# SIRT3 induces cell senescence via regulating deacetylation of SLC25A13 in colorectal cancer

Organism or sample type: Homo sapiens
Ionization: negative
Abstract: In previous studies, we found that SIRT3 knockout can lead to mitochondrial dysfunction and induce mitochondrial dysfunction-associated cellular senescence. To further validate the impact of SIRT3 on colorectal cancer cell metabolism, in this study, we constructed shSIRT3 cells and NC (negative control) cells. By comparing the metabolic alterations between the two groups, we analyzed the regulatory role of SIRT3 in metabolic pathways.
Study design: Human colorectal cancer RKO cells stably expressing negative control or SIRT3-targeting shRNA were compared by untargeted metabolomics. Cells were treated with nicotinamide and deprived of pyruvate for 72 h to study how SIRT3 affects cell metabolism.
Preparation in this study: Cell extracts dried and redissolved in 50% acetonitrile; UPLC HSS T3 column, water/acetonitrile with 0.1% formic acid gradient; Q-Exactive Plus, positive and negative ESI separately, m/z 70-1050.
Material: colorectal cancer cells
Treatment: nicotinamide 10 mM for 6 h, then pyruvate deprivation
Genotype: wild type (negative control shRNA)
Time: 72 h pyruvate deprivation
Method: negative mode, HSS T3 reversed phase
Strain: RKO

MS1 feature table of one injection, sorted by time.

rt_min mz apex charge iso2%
8.10 570.1334 5.3e5 - -
8.10 535.0824 5.1e5 - -
8.10 294.0832 4.9e5 - -
8.10 289.1032 2.7e5 - -
8.10 488.1982 1.9e5 - -
8.11 376.1167 2.0e6 - -
8.11 200.0549 1.5e6 - -
8.11 561.5378 1.4e6 2 -
8.11 190.0163 1.4e6 - -
8.11 509.1618 1.3e6 - -
8.11 328.1136 1.3e6 - -
8.11 278.1133 1.2e6 - -
8.11 344.1812 7.9e5 - -
8.11 272.1240 7.7e5 - -
8.11 78.9571 7.5e5 - -
8.11 684.1365 7.0e5 - -
8.11 373.0822 6.3e5 - -
8.11 314.1708 5.5e5 - -
8.11 288.1553 4.4e5 - -
8.11 188.0548 3.7e5 - -
8.11 431.1766 3.6e5 - -
8.11 242.0655 3.4e5 - -
8.11 385.1713 3.0e5 - -
8.11 547.1334 2.8e5 - -
8.11 452.0830 2.3e5 - -
8.13 310.1145 2.1e6 - -
8.13 481.1051 1.9e6 - -
8.13 196.0599 1.6e6 - -
8.13 295.0503 1.3e6 - -
8.13 326.0981 1.2e6 - -
8.13 232.0578 1.2e6 - -
8.13 474.0712 1.1e6 - -
8.13 351.0038 9.1e5 - -
8.13 401.1661 8.1e5 - -
8.13 82.9523 8.1e5 - -
8.13 447.2076 7.9e5 - -
8.13 147.0433 7.9e5 - -
8.13 310.0010 7.8e5 - -
8.13 429.0735 6.8e5 - -
8.13 349.1060 6.4e5 - -
8.13 198.0756 6.3e5 - -
8.13 420.1430 6.3e5 - -
8.13 334.1397 6.2e5 - -
8.13 357.0874 6.1e5 - -
8.13 231.0432 6.1e5 - -
8.13 489.1280 6.0e5 - -
8.13 216.0500 5.7e5 - -
8.13 428.0655 5.6e5 - -
8.13 302.1167 5.5e5 - -
8.13 431.0741 5.5e5 - -
8.13 358.1969 5.5e5 - -
8.13 281.1063 5.0e5 - -
8.13 394.1259 4.9e5 - -
8.13 342.0935 4.2e5 - -
8.13 317.0979 4.0e5 - -
8.13 118.0127 4.0e5 - -
8.13 301.1505 3.2e5 - -
8.13 84.9493 2.9e5 - -
8.13 289.0669 2.6e5 - -
8.13 157.0237 2.5e5 - -
8.13 448.1017 2.3e5 - -
8.13 127.0382 2.1e5 - -
8.13 274.1398 2.0e5 - -
8.13 326.0093 1.8e5 - -
8.14 360.0857 1.9e6 - -
8.14 342.1656 1.5e6 - -
8.14 344.1448 1.4e6 - -
8.14 576.1214 1.3e6 1 -
8.14 356.1813 1.1e6 - -
8.14 372.1397 9.0e5 - -
8.14 230.0657 8.7e5 - -
8.14 247.1110 8.2e5 - -
8.14 479.0894 7.6e5 - -
8.14 686.1386 7.3e5 - -
8.14 105.0174 7.2e5 - -
8.14 308.9930 6.4e5 - -
8.14 326.1234 5.5e5 - -
8.14 1029.4330 4.8e5 - -
8.14 119.0330 4.6e5 - -
8.14 386.0040 3.9e5 - -
8.14 429.1971 3.9e5 - -
8.14 291.1010 3.9e5 - -
8.14 202.0706 3.7e5 - -
8.14 114.0542 2.0e5 - -
8.16 473.1331 2.0e6 - -
8.16 129.0174 1.9e6 - -
8.16 314.1346 1.3e6 - -
8.16 938.4197 1.2e6 1 -
8.16 249.0616 9.5e5 - -
8.16 434.1223 9.4e5 - -
8.16 328.1864 8.9e5 - -
8.16 235.1075 7.8e5 - -
8.16 384.0856 7.4e5 - -
8.16 226.0708 6.1e5 - -
8.16 236.0914 5.5e5 - -
8.16 310.1759 5.3e5 - -
8.16 387.1871 4.2e5 - -
8.16 206.0808 3.8e5 - -
8.16 315.1659 3.5e5 - -
8.16 355.1610 3.4e5 - -
